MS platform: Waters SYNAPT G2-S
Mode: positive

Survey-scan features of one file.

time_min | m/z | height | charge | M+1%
9.79 | 282.222 | 1.5e3 | - | -
9.79 | 337.104 | 1.4e3 | 1 | 25
9.79 | 481.316 | 1.2e3 | - | -
9.79 | 353.267 | 1.2e3 | - | -
9.79 | 332.331 | 1.1e3 | - | -
9.79 | 226.158 | 6.2e2 | - | -
9.79 | 350.257 | 6.0e2 | - | -
9.79 | 261.146 | 3.5e2 | - | -
9.87 | 268.851 | 8.6e2 | - | -
9.87 | 719.540 | 7.3e2 | - | -
9.87 | 361.237 | 3.8e2 | - | -
9.87 | 175.098 | 3.8e2 | - | -
9.87 | 318.124 | 3.7e2 | - | -
9.87 | 192.139 | 3.2e2 | - | -
9.87 | 441.325 | 2.7e2 | - | -
9.93 | 327.100 | 2.3e3 | - | -
9.93 | 457.349 | 1.8e3 | - | -
9.93 | 413.324 | 1.3e3 | - | -
9.93 | 405.172 | 1.0e3 | - | -
9.93 | 447.102 | 4.3e2 | - | -
9.93 | 449.200 | 4.0e2 | - | -
9.93 | 216.125 | 3.9e2 | - | -
9.93 | 577.249 | 3.0e2 | - | -
9.93 | 138.092 | 3.0e2 | - | -
9.93 | 291.157 | 2.9e2 | - | -
9.93 | 347.128 | 2.7e2 | - | -
10.01 | 171.100 | 1.7e3 | - | -
10.01 | 201.074 | 1.5e3 | - | -
10.01 | 239.089 | 7.3e2 | - | -
10.01 | 153.103 | 4.9e2 | - | -
10.01 | 329.192 | 4.6e2 | - | -
10.01 | 792.768 | 4.0e2 | - | -
10.01 | 127.087 | 3.7e2 | - | -
10.01 | 489.193 | 3.3e2 | - | -
10.01 | 150.092 | 3.3e2 | - | -
10.01 | 397.294 | 3.2e2 | - | -
10.07 | 261.110 | 1.8e3 | - | -
10.07 | 441.297 | 9.3e2 | - | -
10.07 | 289.125 | 7.8e2 | - | -
10.07 | 385.233 | 7.7e2 | - | -
10.07 | 465.317 | 6.5e2 | - | -
10.07 | 157.084 | 4.9e2 | - | -
10.07 | 472.810 | 4.8e2 | - | -
10.07 | 293.173 | 4.1e2 | - | -
10.07 | 269.208 | 2.8e2 | - | -
10.12 | 257.136 | 1.6e3 | - | -
10.12 | 361.147 | 1.6e3 | - | -
10.12 | 360.243 | 1.4e3 | - | -
10.12 | 213.146 | 1.0e3 | - | -
10.12 | 137.071 | 4.5e2 | - | -
10.12 | 150.977 | 4.4e2 | - | -
10.12 | 333.152 | 4.2e2 | - | -
10.12 | 195.123 | 3.7e2 | - | -
10.12 | 333.335 | 3.5e2 | - | -
10.20 | 284.296 | 2.6e3 | - | -
10.20 | 171.150 | 2.4e3 | - | -
10.20 | 273.094 | 1.8e3 | - | -
10.20 | 691.494 | 1.6e3 | - | -
10.20 | 185.115 | 9.0e2 | - | -
10.20 | 339.287 | 8.9e2 | - | -
10.20 | 383.313 | 8.6e2 | - | -
10.20 | 194.129 | 4.7e2 | - | -
10.20 | 299.108 | 4.5e2 | - | -
10.20 | 251.125 | 3.5e2 | - | -
10.20 | 273.131 | 3.3e2 | - | -
10.20 | 524.825 | 3.0e2 | - | -
10.26 | 199.181 | 1.2e3 | - | -
10.26 | 331.209 | 1.2e3 | - | -
10.26 | 213.113 | 1.0e3 | - | -
10.26 | 471.367 | 8.6e2 | - | -
10.26 | 320.864 | 6.8e2 | - | -
10.26 | 167.080 | 4.4e2 | - | -
10.26 | 242.849 | 3.3e2 | - | -
10.26 | 336.842 | 3.3e2 | - | -
10.26 | 611.187 | 3.1e2 | - | -
10.26 | 182.191 | 2.5e2 | - | -
10.34 | 495.339 | 1.8e3 | - | -
10.34 | 274.171 | 7.4e2 | - | -
10.34 | 224.029 | 7.4e2 | - | -
10.34 | 305.156 | 4.0e2 | - | -
10.34 | 175.085 | 3.9e2 | - | -
10.34 | 426.828 | 3.7e2 | - | -
10.34 | 329.158 | 3.6e2 | - | -
10.34 | 352.806 | 3.6e2 | - | -
10.34 | 317.136 | 2.7e2 | - | -
10.34 | 260.896 | 2.5e2 | - | -
10.34 | 612.179 | 2.4e2 | - | -
10.40 | 514.879 | 5.5e2 | - | -
10.40 | 147.092 | 4.8e2 | - | -
10.40 | 718.836 | 4.8e2 | - | -
10.40 | 443.184 | 4.2e2 | - | -
10.40 | 174.103 | 3.2e2 | - | -
10.40 | 181.096 | 3.0e2 | - | -
10.48 | 258.279 | 6.6e2 | - | -
10.48 | 303.105 | 5.4e2 | - | -
10.48 | 382.316 | 4.5e2 | - | -
10.48 | 427.212 | 4.4e2 | - | -
10.48 | 122.072 | 3.4e2 | - | -
10.48 | 588.806 | 3.4e2 | - | -
10.48 | 172.113 | 3.3e2 | - | -
10.48 | 152.022 | 3.1e2 | - | -
10.48 | 845.710 | 2.7e2 | - | -
10.48 | 241.106 | 2.6e2 | - | -
10.54 | 368.871 | 1.0e3 | - | -
10.54 | 126.091 | 4.2e2 | - | -
10.54 | 634.875 | 4.1e2 | - | -
10.54 | 313.162 | 4.0e2 | - | -
10.54 | 359.105 | 3.9e2 | - | -
10.54 | 533.220 | 3.6e2 | - | -
10.54 | 227.128 | 3.5e2 | - | -
10.54 | 284.331 | 3.3e2 | - | -
10.54 | 388.851 | 2.9e2 | - | -
10.54 | 682.789 | 1.8e2 | - | -
10.60 | 498.901 | 6.3e2 | - | -
10.60 | 304.300 | 5.4e2 | - | -
10.60 | 702.863 | 4.2e2 | - | -
10.60 | 277.105 | 3.8e2 | - | -
10.60 | 401.141 | 3.5e2 | - | -
10.60 | 342.861 | 2.9e2 | - | -
10.60 | 289.069 | 2.9e2 | - | -
10.60 | 178.159 | 2.7e2 | - | -
10.60 | 714.750 | 2.2e2 | - | -
10.67 | 218.108 | 9.3e2 | - | -
10.67 | 495.306 | 6.7e2 | - | -
10.67 | 149.083 | 5.1e2 | - | -
10.67 | 166.085 | 5.0e2 | - | -
10.67 | 360.363 | 4.4e2 | - | -
10.67 | 161.107 | 3.6e2 | - | -
10.67 | 342.867 | 3.5e2 | - | -
10.67 | 750.783 | 3.5e2 | - | -
10.67 | 164.083 | 3.4e2 | - | -
10.67 | 506.844 | 3.2e2 | - | -
10.67 | 442.803 | 2.4e2 | - | -
10.73 | 377.120 | 6.1e2 | - | -
10.73 | 139.123 | 5.5e2 | - | -
10.73 | 287.149 | 3.9e2 | - | -
10.73 | 166.134 | 2.7e2 | - | -
10.73 | 846.692 | 2.3e2 | - | -
10.81 | 553.379 | 2.1e3 | - | -
10.81 | 301.162 | 1.0e3 | - | -
10.81 | 355.285 | 6.8e2 | - | -
10.81 | 493.225 | 3.0e2 | - | -
10.81 | 844.779 | 2.9e2 | - | -
10.81 | 113.072 | 2.7e2 | - | -
10.81 | 838.840 | 2.2e2 | - | -
10.87 | 259.116 | 6.6e2 | - | -
10.87 | 164.118 | 6.4e2 | - | -
10.87 | 176.119 | 6.0e2 | - | -
10.87 | 231.124 | 5.6e2 | - | -
10.87 | 245.136 | 5.4e2 | - | -
10.87 | 478.836 | 4.5e2 | - | -
10.87 | 802.795 | 4.0e2 | - | -
10.87 | 445.167 | 3.5e2 | - | -
10.87 | 172.153 | 3.2e2 | - | -
10.87 | 257.100 | 3.2e2 | - | -
10.87 | 815.705 | 2.6e2 | - | -
10.87 | 203.131 | 2.5e2 | - | -
10.87 | 279.157 | 2.4e2 | - | -
10.87 | 631.114 | 2.1e2 | - | -
10.95 | 317.121 | 2.5e3 | - | -
10.95 | 174.128 | 1.2e3 | - | -
10.95 | 650.847 | 8.1e2 | - | -
10.95 | 247.169 | 5.3e2 | - | -
10.95 | 488.871 | 5.1e2 | - | -
10.95 | 103.076 | 5.0e2 | - | -
10.95 | 151.087 | 4.3e2 | - | -
10.95 | 724.778 | 4.2e2 | - | -
10.95 | 167.118 | 3.7e2 | - | -
10.95 | 221.114 | 3.4e2 | - | -
10.95 | 100.076 | 3.4e2 | - | -
10.95 | 127.087 | 2.9e2 | - | -
10.95 | 156.081 | 2.9e2 | - | -
10.95 | 623.288 | 2.3e2 | - | -
11.01 | 582.859 | 6.6e2 | - | -
11.01 | 194.115 | 6.5e2 | - | -
11.01 | 178.134 | 4.7e2 | - | -
11.01 | 438.855 | 4.7e2 | - | -
11.01 | 190.135 | 3.5e2 | - | -
11.01 | 171.063 | 2.0e2 | - | -
11.06 | 582.401 | 1.8e3 | - | -
11.06 | 243.121 | 1.3e3 | - | -
11.06 | 514.873 | 8.4e2 | - | -
11.06 | 293.170 | 3.9e2 | - | -
11.06 | 199.095 | 3.8e2 | - | -
11.06 | 630.788 | 3.3e2 | - | -
11.14 | 315.178 | 1.3e3 | - | -
11.14 | 462.860 | 1.3e3 | - | -
11.14 | 718.830 | 4.8e2 | - | -
11.14 | 135.092 | 4.5e2 | - | -
11.14 | 163.123 | 4.0e2 | - | -
11.14 | 187.145 | 3.4e2 | - | -
11.14 | 206.191 | 2.9e2 | - | -
11.14 | 143.959 | 2.8e2 | - | -
11.14 | 684.798 | 2.0e2 | - | -
11.20 | 220.113 | 5.7e2 | - | -
11.20 | 787.577 | 4.5e2 | - | -
11.20 | 150.091 | 3.2e2 | - | -
11.20 | 400.821 | 3.1e2 | - | -
11.20 | 818.766 | 3.0e2 | - | -
11.20 | 152.022 | 3.0e2 | - | -
